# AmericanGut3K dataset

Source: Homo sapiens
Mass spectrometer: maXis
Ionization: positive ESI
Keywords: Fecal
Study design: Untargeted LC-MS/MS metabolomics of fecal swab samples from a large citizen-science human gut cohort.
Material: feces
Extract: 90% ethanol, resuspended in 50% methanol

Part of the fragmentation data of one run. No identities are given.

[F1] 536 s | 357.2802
81.0701 = 8 | 86.0971 = 7 | 107.0894 = 9 | 123.1175 = 7 | 134.1058 = 8 | 148.1064 = 7 | 149.1304 = 11 | 159.1174 = 8 | 163.1144 = 7 | 193.1268 = 15 | 201.1602 = 8 | 209.1595 = 7 | 215.1808 = 14 | 235.1628 = 8 | 245.2273 = 12 | 268.2850 = 7 | 310.3074 = 9 | 311.2569 = 7 | 338.3404 = 8 | 355.1948 = 7 | 355.2481 = 11 | 357.2778 = 100

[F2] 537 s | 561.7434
117.0885 = 4 | 124.0889 = 6 | 175.1320 = 12 | 175.1542 = 8 | 186.1259 = 4 | 199.1548 = 4 | 244.1713 = 5 | 273.1786 = 4 | 281.2932 = 16 | 282.0473 = 4 | 282.2785 = 100 | 283.2853 = 10 | 299.3032 = 15 | 309.3248 = 18 | 310.3125 = 98 | 311.3171 = 9 | 319.2692 = 4 | 327.3364 = 25 | 383.3220 = 4 | 417.3743 = 4 | 559.3798 = 16 | 559.4709 = 54

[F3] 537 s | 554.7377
81.0311 = 28 | 87.0428 = 22 | 87.9717 = 12 | 100.0898 = 12 | 101.0976 = 12 | 115.0743 = 17 | 117.0900 = 100 | 124.0827 = 17 | 137.1089 = 21 | 146.1135 = 23 | 154.1720 = 14 | 175.1333 = 69 | 186.1219 = 18 | 203.1277 = 14 | 233.1703 = 18 | 244.1682 = 18 | 256.0993 = 15 | 261.1730 = 13 | 262.1978 = 12 | 283.2754 = 23 | 291.2113 = 13 | 311.2888 = 46

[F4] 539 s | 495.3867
89.0573 = 7 | 98.9838 = 100 | 116.9941 = 7 | 173.0188 = 7 | 199.1649 = 5 | 229.0613 = 11 | 244.2854 = 5 | 267.1675 = 39 | 268.1785 = 6 | 271.3241 = 10 | 283.2576 = 13 | 377.1826 = 8 | 412.2661 = 9 | 435.3169 = 8 | 435.3568 = 11 | 436.3472 = 6 | 457.3356 = 10 | 467.3556 = 7 | 478.4117 = 6 | 492.2890 = 7 | 492.4582 = 7 | 493.3746 = 9

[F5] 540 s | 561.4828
81.0314 = 10 | 117.0924 = 11 | 119.0851 = 5 | 124.0873 = 8 | 135.1150 = 5 | 151.1153 = 5 | 175.1328 = 4 | 215.1448 = 6 | 281.2678 = 5 | 281.2964 = 18 | 282.2790 = 100 | 283.2732 = 11 | 299.3048 = 13 | 309.3258 = 14 | 310.3111 = 98 | 311.3144 = 8 | 327.3375 = 14 | 425.3615 = 4 | 542.4669 = 5 | 559.3752 = 18 | 559.4732 = 35 | 561.4885 = 33

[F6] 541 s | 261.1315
161.0584 = 5 | 163.0105 = 11 | 246.0514 = 5 | 261.1302 = 100

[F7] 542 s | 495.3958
98.9842 = 100 | 116.9909 = 10 | 155.0069 = 7 | 230.1161 = 15 | 255.2266 = 7 | 267.1709 = 34 | 283.2671 = 9 | 285.2772 = 7 | 353.1906 = 7 | 405.1176 = 7 | 415.1896 = 7 | 435.3587 = 9 | 436.1231 = 7 | 457.3358 = 11 | 458.3397 = 8 | 479.4806 = 11 | 481.2935 = 9 | 492.4922 = 10 | 493.2243 = 17 | 493.4135 = 7 | 493.4763 = 13 | 495.3927 = 9

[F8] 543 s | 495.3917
83.0870 = 7 | 87.0447 = 8 | 98.9444 = 6 | 98.9848 = 100 | 100.9863 = 5 | 101.0995 = 6 | 109.1072 = 5 | 116.9967 = 6 | 133.0820 = 5 | 187.0376 = 7 | 227.0589 = 5 | 233.2275 = 9 | 267.1753 = 25 | 279.1791 = 6 | 322.2803 = 6 | 342.3233 = 5 | 435.3537 = 28 | 436.3607 = 15 | 457.3405 = 11 | 492.4677 = 7 | 493.2163 = 5 | 493.3269 = 6

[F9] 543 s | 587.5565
85.1007 = 9 | 101.0600 = 10 | 115.1035 = 8 | 135.1165 = 9 | 158.1277 = 10 | 203.1704 = 13 | 227.2000 = 15 | 231.1988 = 13 | 232.1814 = 10 | 244.1795 = 11 | 283.2632 = 16 | 311.2954 = 20 | 312.3099 = 21 | 387.3324 = 9 | 476.0068 = 10 | 558.0157 = 15 | 584.5542 = 14 | 584.7245 = 9 | 585.4379 = 14 | 585.4763 = 14 | 586.0422 = 9 | 587.5483 = 100

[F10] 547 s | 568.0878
99.0811 = 4 | 117.0914 = 12 | 146.1108 = 4 | 175.1313 = 6 | 281.2961 = 22 | 282.2375 = 3 | 282.2786 = 96 | 283.2817 = 21 | 284.2867 = 3 | 299.3052 = 14 | 300.3087 = 9 | 309.3237 = 14 | 310.3111 = 100 | 311.3141 = 26 | 312.3195 = 3 | 327.3351 = 19 | 328.3347 = 5 | 392.8904 = 3 | 565.3347 = 3 | 565.5681 = 81 | 566.4692 = 3 | 566.5698 = 40

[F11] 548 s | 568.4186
99.0780 = 3 | 117.0906 = 18 | 147.1151 = 3 | 175.1320 = 16 | 233.1724 = 6 | 281.2976 = 11 | 282.2798 = 68 | 283.2480 = 4 | 283.2833 = 11 | 291.2165 = 5 | 299.3067 = 19 | 300.3078 = 6 | 309.3231 = 14 | 310.1736 = 3 | 310.3110 = 100 | 311.3112 = 20 | 327.3398 = 14 | 328.3468 = 7 | 553.4223 = 3 | 565.4988 = 3 | 565.5674 = 100 | 566.5718 = 45

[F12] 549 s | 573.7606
81.0303 = 38 | 99.0779 = 14 | 117.0906 = 100 | 121.1029 = 12 | 175.1310 = 19 | 186.1232 = 21 | 204.1582 = 31 | 205.1608 = 10 | 212.1254 = 10 | 215.1441 = 25 | 233.1712 = 49 | 244.1639 = 11 | 245.1335 = 12 | 389.2430 = 10 | 485.3773 = 10 | 505.8336 = 12 | 570.3234 = 9 | 570.5101 = 16 | 571.3926 = 10 | 571.4312 = 11 | 571.4732 = 21 | 572.0367 = 10

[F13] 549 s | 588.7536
81.0334 = 59 | 157.0894 = 35 | 175.1373 = 70 | 206.1720 = 29 | 208.1300 = 31 | 215.1578 = 33 | 229.2017 = 37 | 233.1777 = 30 | 234.8324 = 34 | 244.1651 = 31 | 295.7827 = 33 | 310.3162 = 33 | 334.2635 = 38 | 344.2527 = 34 | 429.2891 = 33 | 488.4301 = 39 | 516.3533 = 31 | 531.2463 = 34 | 554.3716 = 34 | 558.0189 = 100 | 585.5688 = 36 | 587.0477 = 50

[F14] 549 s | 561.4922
124.0892 = 11 | 153.0938 = 11 | 165.1707 = 7 | 279.2297 = 8 | 281.2986 = 23 | 282.2777 = 100 | 299.3009 = 14 | 309.3263 = 13 | 310.3116 = 68 | 323.3087 = 8 | 327.3345 = 11 | 347.2657 = 6 | 391.3552 = 7 | 431.3494 = 6 | 433.4030 = 7 | 449.3677 = 6 | 528.5067 = 8 | 543.4662 = 8 | 558.8809 = 10 | 559.3862 = 40 | 559.4900 = 12 | 561.4879 = 89

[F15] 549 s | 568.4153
87.0459 = 4 | 117.0898 = 12 | 133.1025 = 5 | 135.1127 = 3 | 175.1319 = 9 | 233.1753 = 8 | 281.2928 = 14 | 282.2808 = 83 | 283.2841 = 23 | 291.2081 = 4 | 299.3065 = 17 | 300.3128 = 11 | 309.3286 = 16 | 310.3103 = 100 | 311.3155 = 27 | 312.3145 = 8 | 327.3378 = 22 | 328.3376 = 5 | 565.3414 = 4 | 565.4351 = 4 | 565.5668 = 87 | 566.5693 = 35

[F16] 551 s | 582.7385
81.0297 = 70 | 117.0885 = 63 | 135.1101 = 40 | 157.1250 = 39 | 186.1255 = 100 | 244.1630 = 60 | 248.1711 = 43 | 282.2773 = 55 | 291.2316 = 40 | 302.2050 = 60 | 311.2950 = 69 | 312.3252 = 63 | 331.2303 = 64 | 367.3552 = 48 | 389.2586 = 46 | 418.3325 = 40 | 429.2922 = 47 | 558.0275 = 68 | 563.5436 = 40 | 579.4323 = 43 | 580.3898 = 45 | 580.5959 = 64

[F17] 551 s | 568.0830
87.0443 = 3 | 117.0920 = 16 | 175.1319 = 12 | 233.1730 = 6 | 281.2944 = 12 | 282.2790 = 79 | 283.2819 = 22 | 291.2171 = 5 | 299.3128 = 7 | 300.2426 = 3 | 300.2909 = 4 | 308.9235 = 3 | 309.3282 = 21 | 310.3114 = 100 | 311.3139 = 25 | 327.3367 = 12 | 328.3416 = 5 | 349.2657 = 3 | 548.5444 = 2 | 565.5677 = 72 | 566.3311 = 4 | 566.5727 = 30

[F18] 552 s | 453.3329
83.9772 = 3 | 98.9828 = 10 | 99.9890 = 5 | 119.0845 = 5 | 146.1120 = 5 | 156.1042 = 3 | 157.1184 = 3 | 183.0592 = 4 | 187.0387 = 45 | 188.0370 = 4 | 205.0487 = 5 | 255.1596 = 3 | 267.1824 = 5 | 435.3468 = 2 | 435.8179 = 5 | 451.2484 = 3 | 451.3851 = 4 | 451.4133 = 3 | 453.3308 = 100

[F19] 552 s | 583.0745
81.0309 = 8 | 101.0975 = 6 | 117.0873 = 16 | 175.1321 = 15 | 186.1261 = 21 | 215.1428 = 9 | 234.1758 = 8 | 244.1607 = 6 | 256.9466 = 6 | 268.2964 = 6 | 272.1883 = 6 | 273.1877 = 8 | 282.2767 = 6 | 283.2622 = 13 | 311.2866 = 8 | 332.2067 = 9 | 371.2360 = 6 | 429.2819 = 6 | 558.0093 = 7 | 581.3261 = 10 | 581.3915 = 7 | 581.4387 = 100

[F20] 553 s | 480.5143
87.0453 = 6 | 98.9817 = 17 | 137.0575 = 4 | 137.0947 = 4 | 167.0549 = 5 | 189.1555 = 4 | 194.0920 = 8 | 208.0312 = 5 | 241.2687 = 4 | 269.1968 = 6 | 271.2600 = 5 | 283.1679 = 5 | 283.2611 = 9 | 311.1526 = 5 | 326.3463 = 9 | 361.2202 = 5 | 432.3119 = 4 | 465.3807 = 6 | 473.7193 = 5 | 478.4380 = 4 | 478.4990 = 16 | 480.5093 = 100

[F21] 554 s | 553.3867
87.0419 = 7 | 89.0599 = 11 | 109.0626 = 6 | 177.1628 = 6 | 182.0760 = 7 | 195.1373 = 6 | 223.0596 = 8 | 240.2697 = 6 | 256.1792 = 6 | 256.2097 = 6 | 265.1076 = 8 | 275.1986 = 6 | 283.2635 = 6 | 287.0096 = 6 | 296.2887 = 6 | 472.3653 = 8 | 532.8091 = 6 | 534.4147 = 6 | 550.6376 = 8 | 551.3511 = 9 | 551.5444 = 8 | 553.3845 = 100

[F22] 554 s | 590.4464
117.0913 = 51 | 123.1208 = 13 | 149.0969 = 19 | 165.0920 = 60 | 176.1399 = 12 | 186.1300 = 13 | 227.0624 = 12 | 233.1742 = 18 | 236.2375 = 12 | 244.1580 = 12 | 265.1087 = 64 | 291.2152 = 17 | 309.3259 = 12 | 310.3083 = 12 | 329.1932 = 15 | 334.2396 = 16 | 482.2859 = 13 | 505.3412 = 17 | 530.0441 = 14 | 531.4025 = 100 | 576.5889 = 16 | 588.5518 = 46

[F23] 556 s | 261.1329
230.1330 = 7 | 247.0695 = 14 | 248.1026 = 6 | 261.1309 = 100

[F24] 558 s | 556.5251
87.0426 = 72 | 124.0865 = 55 | 165.0327 = 15 | 225.0425 = 15 | 252.2720 = 41 | 254.9824 = 18 | 257.2534 = 15 | 270.2846 = 15 | 283.2583 = 16 | 288.2842 = 17 | 311.2931 = 36 | 312.3027 = 15 | 326.9560 = 15 | 355.0630 = 16 | 458.3923 = 17 | 521.5017 = 16 | 538.5139 = 63 | 539.5263 = 16 | 540.5344 = 25 | 553.3813 = 64 | 554.4290 = 100 | 554.5465 = 27

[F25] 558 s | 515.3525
84.0841 = 9 | 98.9847 = 14 | 137.1274 = 10 | 149.0914 = 9 | 160.0834 = 10 | 171.1391 = 6 | 190.9059 = 13 | 255.0927 = 11 | 273.2005 = 8 | 311.2990 = 8 | 318.0213 = 10 | 342.3022 = 9 | 344.3260 = 8 | 380.3492 = 7 | 470.3062 = 9 | 495.4260 = 7 | 495.4695 = 10 | 503.8783 = 7 | 512.3790 = 7 | 512.4879 = 9 | 513.4174 = 10 | 515.3563 = 100

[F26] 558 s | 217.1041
190.0202 = 11 | 217.1045 = 100

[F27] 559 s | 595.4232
81.0327 = 16 | 87.0447 = 14 | 117.0905 = 39 | 175.1311 = 18 | 186.1213 = 19 | 215.1523 = 16 | 224.2347 = 18 | 233.1753 = 17 | 236.2372 = 75 | 237.2461 = 16 | 252.2684 = 12 | 254.2455 = 24 | 264.2705 = 79 | 265.2749 = 24 | 282.2806 = 14 | 292.2995 = 24 | 310.3077 = 39 | 323.2797 = 12 | 327.3383 = 29 | 576.5690 = 100 | 577.5755 = 54 | 593.6033 = 12

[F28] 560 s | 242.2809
85.1018 = 38 | 93.0698 = 52 | 111.1247 = 63 | 113.9614 = 42 | 154.0536 = 100

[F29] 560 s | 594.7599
87.0435 = 15 | 108.0834 = 10 | 117.0921 = 42 | 175.1317 = 26 | 186.1265 = 19 | 204.1528 = 9 | 215.1459 = 10 | 225.2422 = 11 | 233.1757 = 19 | 236.2417 = 43 | 237.2411 = 9 | 244.1695 = 12 | 252.2712 = 21 | 254.2508 = 9 | 264.2698 = 55 | 284.2924 = 13 | 292.2982 = 13 | 293.3041 = 10 | 309.3260 = 10 | 558.5701 = 11 | 576.5731 = 100 | 577.5817 = 58

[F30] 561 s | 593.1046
81.0332 = 36 | 108.0847 = 18 | 117.0897 = 87 | 175.1322 = 53 | 186.1120 = 17 | 208.2069 = 48 | 209.2065 = 14 | 215.1456 = 40 | 233.1759 = 46 | 236.2387 = 100 | 237.2301 = 25 | 244.1717 = 14 | 264.2696 = 73 | 265.2705 = 29 | 282.2822 = 21 | 283.2797 = 14 | 310.3112 = 56 | 334.2483 = 21 | 447.2841 = 18 | 576.5723 = 52 | 577.5848 = 68 | 590.5564 = 22

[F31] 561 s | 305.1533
80.0504 = 100 | 170.1048 = 50 | 194.9490 = 63 | 195.1392 = 73

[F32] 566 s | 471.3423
104.9884 = 62 | 113.0926 = 80 | 133.0248 = 64 | 188.1462 = 50 | 221.1380 = 40 | 272.1255 = 56 | 281.1253 = 52 | 327.0086 = 40 | 408.7687 = 38 | 436.8732 = 58 | 453.2991 = 58 | 468.3588 = 48 | 468.4858 = 32 | 468.5335 = 38 | 469.2353 = 44 | 469.2690 = 52 | 469.3194 = 84 | 469.4128 = 44 | 469.4648 = 100

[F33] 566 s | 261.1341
259.8916 = 6 | 260.1832 = 7 | 260.9368 = 6 | 261.1310 = 100

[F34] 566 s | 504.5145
98.9852 = 10 | 103.0393 = 14 | 109.0586 = 12 | 168.1767 = 12 | 188.0250 = 10 | 191.1067 = 10 | 254.2441 = 8 | 266.2823 = 9 | 268.2978 = 10 | 287.2266 = 7 | 327.2906 = 11 | 328.6825 = 8 | 357.3259 = 8 | 399.2370 = 11 | 457.2820 = 32 | 461.0182 = 9 | 461.4184 = 12 | 501.3548 = 25 | 501.4908 = 8 | 502.4263 = 18 | 502.4814 = 12 | 504.5094 = 100

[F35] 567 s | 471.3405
87.0443 = 48 | 104.9904 = 40 | 126.0562 = 62 | 138.1354 = 37 | 139.1488 = 43 | 159.1126 = 32 | 187.0817 = 48 | 307.1432 = 37 | 343.2031 = 48 | 365.3240 = 37 | 380.3107 = 38 | 387.2479 = 42 | 427.3535 = 27 | 428.4314 = 38 | 442.3522 = 45 | 451.3769 = 47 | 468.3210 = 27 | 468.4636 = 30 | 469.2379 = 100 | 469.3082 = 77 | 469.5115 = 42 | 469.5559 = 28

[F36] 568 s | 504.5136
85.0998 = 12 | 87.0425 = 9 | 122.1120 = 12 | 129.0675 = 8 | 256.2684 = 10 | 285.2864 = 12 | 306.2361 = 8 | 398.2979 = 12 | 399.2284 = 8 | 421.4195 = 10 | 457.2005 = 9 | 457.2725 = 11 | 457.3117 = 10 | 458.4691 = 8 | 476.5125 = 8 | 490.4449 = 8 | 501.3085 = 10 | 501.4142 = 13 | 501.5153 = 9 | 502.5041 = 11 | 502.6511 = 14 | 504.5170 = 100

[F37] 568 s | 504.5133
95.0853 = 10 | 109.0966 = 11 | 151.0706 = 10 | 165.1287 = 10 | 209.1519 = 7 | 226.0982 = 10 | 262.1078 = 10 | 281.8737 = 10 | 299.0513 = 7 | 308.3302 = 7 | 309.2644 = 10 | 311.2896 = 7 | 338.1991 = 7 | 399.2405 = 10 | 457.2747 = 14 | 460.4015 = 7 | 486.4165 = 10 | 486.4893 = 9 | 501.3562 = 10 | 501.5161 = 7 | 502.4168 = 7 | 504.5200 = 100

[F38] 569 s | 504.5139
123.0818 = 8 | 150.1228 = 8 | 253.1455 = 8 | 268.2960 = 12 | 276.2680 = 6 | 296.2915 = 6 | 299.2729 = 8 | 311.1935 = 7 | 332.3303 = 9 | 431.0753 = 10 | 433.8111 = 6 | 445.3351 = 6 | 457.2437 = 5 | 457.2766 = 17 | 476.5294 = 6 | 487.4796 = 5 | 501.3632 = 12 | 501.5091 = 6 | 502.3162 = 12 | 502.3610 = 10 | 502.4989 = 16 | 504.5135 = 100

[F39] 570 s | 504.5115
86.0611 = 5 | 97.1034 = 4 | 98.9859 = 5 | 109.1023 = 5 | 147.0809 = 5 | 155.0662 = 5 | 157.0099 = 6 | 179.1093 = 5 | 254.2446 = 5 | 280.2643 = 5 | 311.2955 = 6 | 324.3299 = 4 | 333.3399 = 7 | 335.1934 = 6 | 347.1820 = 4 | 347.3432 = 5 | 402.3187 = 4 | 457.2744 = 8 | 487.2663 = 5 | 501.3935 = 5 | 502.3738 = 6 | 504.5176 = 100

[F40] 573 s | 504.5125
89.0578 = 3 | 90.9201 = 4 | 107.0839 = 3 | 117.0719 = 3 | 159.0651 = 3 | 164.1433 = 3 | 178.1214 = 3 | 198.0856 = 3 | 220.2164 = 4 | 237.1395 = 3 | 239.2507 = 4 | 268.2841 = 3 | 422.4254 = 3 | 457.2755 = 6 | 459.2762 = 3 | 487.3148 = 3 | 501.3305 = 4 | 501.4675 = 3 | 501.7909 = 3 | 502.3481 = 4 | 502.5016 = 5 | 504.5130 = 100

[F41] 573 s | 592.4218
95.0847 = 7 | 99.0802 = 9 | 109.1088 = 11 | 189.0978 = 8 | 236.2411 = 12 | 239.2367 = 12 | 255.2235 = 7 | 264.2704 = 11 | 283.2636 = 21 | 309.3258 = 12 | 311.2989 = 18 | 312.2985 = 9 | 323.2680 = 7 | 428.9763 = 7 | 504.2312 = 8 | 567.7982 = 9 | 572.3123 = 7 | 576.5651 = 12 | 589.3585 = 8 | 589.4023 = 21 | 590.4359 = 11 | 592.4263 = 100

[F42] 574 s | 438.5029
87.0419 = 4 | 98.9842 = 100 | 100.9886 = 6 | 116.9970 = 9 | 215.1390 = 2 | 215.2564 = 2 | 267.1745 = 2 | 268.1682 = 2 | 307.1038 = 2 | 359.2296 = 2 | 377.1916 = 3 | 378.3429 = 2 | 379.2196 = 2 | 380.2136 = 2 | 383.2802 = 2 | 398.7237 = 3 | 408.3533 = 3 | 421.3561 = 3 | 423.3102 = 2 | 436.1733 = 2 | 436.7544 = 2 | 438.5036 = 97

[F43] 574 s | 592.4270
87.0409 = 10 | 89.0673 = 13 | 117.0909 = 11 | 123.1247 = 11 | 195.1369 = 11 | 208.0249 = 9 | 227.2189 = 10 | 283.2592 = 10 | 291.2159 = 12 | 311.2983 = 13 | 356.0758 = 9 | 576.5604 = 16 | 576.5924 = 16 | 577.5685 = 12 | 583.5873 = 9 | 589.2818 = 10 | 589.3386 = 23 | 589.3746 = 29 | 589.4410 = 10 | 590.2872 = 18 | 590.4503 = 21 | 592.4278 = 100

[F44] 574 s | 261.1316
200.1619 = 5 | 220.1669 = 6 | 261.1314 = 100

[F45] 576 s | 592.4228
87.0484 = 14 | 89.0587 = 9 | 101.0565 = 10 | 133.0865 = 9 | 147.0664 = 9 | 160.1076 = 10 | 186.1266 = 13 | 233.1795 = 11 | 236.2438 = 16 | 264.2647 = 19 | 283.2683 = 24 | 292.3087 = 9 | 310.3145 = 26 | 311.2936 = 26 | 563.9318 = 9 | 576.5584 = 12 | 589.3446 = 17 | 589.6960 = 9 | 590.3702 = 10 | 590.4158 = 18 | 590.5118 = 18 | 592.4262 = 100

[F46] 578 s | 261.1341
80.9452 = 6 | 180.8688 = 5 | 191.0853 = 7 | 203.1380 = 7 | 206.1215 = 7 | 229.1434 = 7 | 243.8881 = 7 | 261.1310 = 100

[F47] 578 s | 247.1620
124.0870 = 100 | 125.0881 = 19 | 148.0867 = 11 | 203.1420 = 5 | 247.1626 = 14

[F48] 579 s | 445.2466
117.0920 = 8 | 135.1139 = 6 | 284.1183 = 6 | 300.1670 = 7 | 341.1844 = 5 | 399.2335 = 12 | 400.2392 = 5 | 426.3214 = 5 | 431.0853 = 6 | 443.2466 = 10 | 443.2914 = 17 | 443.3417 = 34 | 445.2427 = 100

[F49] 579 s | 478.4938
89.0567 = 8 | 95.9253 = 5 | 98.9820 = 50 | 128.0387 = 11 | 228.2344 = 8 | 242.2879 = 6 | 254.2471 = 7 | 256.2648 = 14 | 257.2721 = 6 | 267.1715 = 16 | 278.2864 = 8 | 284.2647 = 7 | 285.3075 = 7 | 311.1286 = 11 | 312.3244 = 6 | 334.2857 = 7 | 341.3587 = 5 | 345.9340 = 6 | 410.1129 = 7 | 435.3639 = 12 | 476.4453 = 6 | 478.4994 = 100

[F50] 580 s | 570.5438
128.1060 = 7 | 157.1218 = 20 | 203.1279 = 9 | 266.2827 = 21 | 269.2774 = 10 | 282.2848 = 11 | 283.2614 = 15 | 284.2965 = 24 | 285.2977 = 7 | 310.3300 = 9 | 311.2987 = 17 | 326.2620 = 11 | 350.2264 = 8 | 516.4785 = 8 | 532.5007 = 8 | 551.4481 = 8 | 552.5344 = 47 | 553.5509 = 9 | 568.4006 = 13 | 568.4652 = 11 | 568.5308 = 12 | 570.5491 = 100

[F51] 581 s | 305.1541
80.0493 = 7 | 155.0413 = 7 | 239.1671 = 6 | 303.1050 = 5 | 303.1413 = 9 | 303.1848 = 9 | 305.1569 = 100

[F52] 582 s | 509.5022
89.0603 = 13 | 179.1243 = 9 | 254.2480 = 85 | 256.2588 = 10 | 271.2693 = 35 | 282.2301 = 10 | 282.2770 = 36 | 282.3162 = 13 | 283.1727 = 8 | 283.2805 = 14 | 299.3111 = 18 | 309.3379 = 14 | 310.3065 = 10 | 371.2661 = 11 | 488.9403 = 10 | 492.5227 = 8 | 506.4126 = 9 | 506.5284 = 100 | 507.2498 = 8 | 507.3205 = 8 | 507.5358 = 24 | 509.5075 = 84

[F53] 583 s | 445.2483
169.1226 = 5 | 177.1067 = 4 | 217.1312 = 5 | 238.0907 = 4 | 289.8269 = 7 | 341.1859 = 4 | 371.2213 = 6 | 399.2302 = 13 | 418.1667 = 6 | 421.4199 = 5 | 428.2628 = 6 | 443.3012 = 39 | 443.3380 = 41 | 445.2420 = 100

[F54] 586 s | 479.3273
97.1005 = 15 | 98.9831 = 100 | 116.9906 = 13 | 124.9390 = 13 | 224.1218 = 11 | 242.2836 = 22 | 254.2472 = 11 | 255.2832 = 16 | 268.1829 = 13 | 309.2156 = 15 | 312.1354 = 15 | 342.3645 = 14 | 352.8768 = 20 | 365.3025 = 15 | 390.1659 = 18 | 450.4944 = 20 | 459.2752 = 12 | 473.3979 = 14 | 476.0549 = 17 | 476.3187 = 17 | 476.4256 = 25 | 479.3244 = 87

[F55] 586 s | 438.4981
85.0998 = 5 | 87.0447 = 8 | 98.9834 = 63 | 99.9943 = 3 | 116.9960 = 8 | 121.1011 = 3 | 127.0750 = 2 | 164.1454 = 3 | 215.2514 = 2 | 268.1722 = 3 | 277.2159 = 2 | 323.8402 = 3 | 380.3448 = 2 | 395.1960 = 3 | 421.3302 = 2 | 424.5162 = 2 | 436.3779 = 2 | 438.5016 = 100

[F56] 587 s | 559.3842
87.0463 = 12 | 89.0577 = 9 | 97.0629 = 9 | 123.0432 = 8 | 153.0937 = 14 | 213.1278 = 8 | 233.0461 = 9 | 233.2080 = 8 | 257.2612 = 8 | 283.2666 = 11 | 311.2914 = 28 | 312.3035 = 15 | 357.0615 = 9 | 369.3483 = 8 | 473.2789 = 9 | 500.4707 = 8 | 556.3545 = 14 | 556.4010 = 20 | 556.5340 = 11 | 557.3005 = 15 | 557.4480 = 23 | 559.3814 = 100

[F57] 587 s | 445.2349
113.1316 = 7 | 132.1035 = 8 | 191.1768 = 6 | 397.2513 = 8 | 399.2415 = 20 | 399.9098 = 4 | 442.3077 = 4 | 443.3021 = 28 | 445.2410 = 100

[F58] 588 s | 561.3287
89.0623 = 11 | 97.1030 = 12 | 117.0896 = 10 | 124.0864 = 8 | 162.0614 = 10 | 197.0838 = 8 | 248.2051 = 10 | 310.3073 = 10 | 323.1465 = 8 | 323.3057 = 11 | 394.0583 = 9 | 458.2867 = 7 | 473.2736 = 16 | 482.4763 = 12 | 515.3339 = 10 | 543.5597 = 10 | 544.8679 = 9 | 559.2924 = 9 | 559.3807 = 94 | 559.5195 = 29 | 559.5880 = 9 | 561.3260 = 100

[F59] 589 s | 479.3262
98.9860 = 100 | 115.9634 = 18 | 138.1259 = 29 | 148.1139 = 21 | 152.1417 = 20 | 157.0839 = 21 | 198.1873 = 24 | 227.2216 = 21 | 245.0864 = 19 | 255.2558 = 27 | 282.2478 = 21 | 312.1408 = 24 | 322.3027 = 19 | 344.9698 = 20 | 382.7351 = 21 | 383.9634 = 24 | 435.3560 = 40 | 450.4860 = 22 | 461.4745 = 23 | 476.4145 = 26 | 476.4861 = 21 | 479.3321 = 82

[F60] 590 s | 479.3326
98.9830 = 100 | 124.9389 = 19 | 167.1429 = 15 | 179.1299 = 19 | 194.1961 = 17 | 228.2361 = 36 | 236.2306 = 19 | 240.2755 = 17 | 254.2256 = 12 | 256.2634 = 15 | 266.2791 = 20 | 280.2959 = 15 | 311.1392 = 33 | 311.2930 = 19 | 391.3243 = 23 | 450.5152 = 14 | 458.4712 = 17 | 476.3063 = 12

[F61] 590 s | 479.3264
98.9839 = 73 | 219.1337 = 16 | 239.1153 = 7 | 282.2705 = 9 | 284.2926 = 10 | 312.1331 = 9 | 359.1965 = 8 | 364.2672 = 12 | 379.2024 = 10 | 435.3658 = 15 | 438.3791 = 10 | 458.9993 = 10 | 476.3983 = 8 | 477.2613 = 10 | 477.2946 = 20 | 479.3261 = 100

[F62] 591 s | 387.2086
107.0865 = 19 | 117.9698 = 18 | 119.0881 = 24 | 202.0413 = 22 | 203.1390 = 25 | 213.0018 = 13 | 311.1497 = 12 | 324.3614 = 24 | 341.1966 = 14 | 370.3232 = 17 | 372.2137 = 27 | 384.2813 = 13 | 385.2626 = 100 | 385.2955 = 42

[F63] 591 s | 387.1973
200.2281 = 8 | 277.7088 = 5 | 331.2210 = 5 | 341.1909 = 13 | 342.2013 = 4 | 385.2771 = 19 | 387.1990 = 100
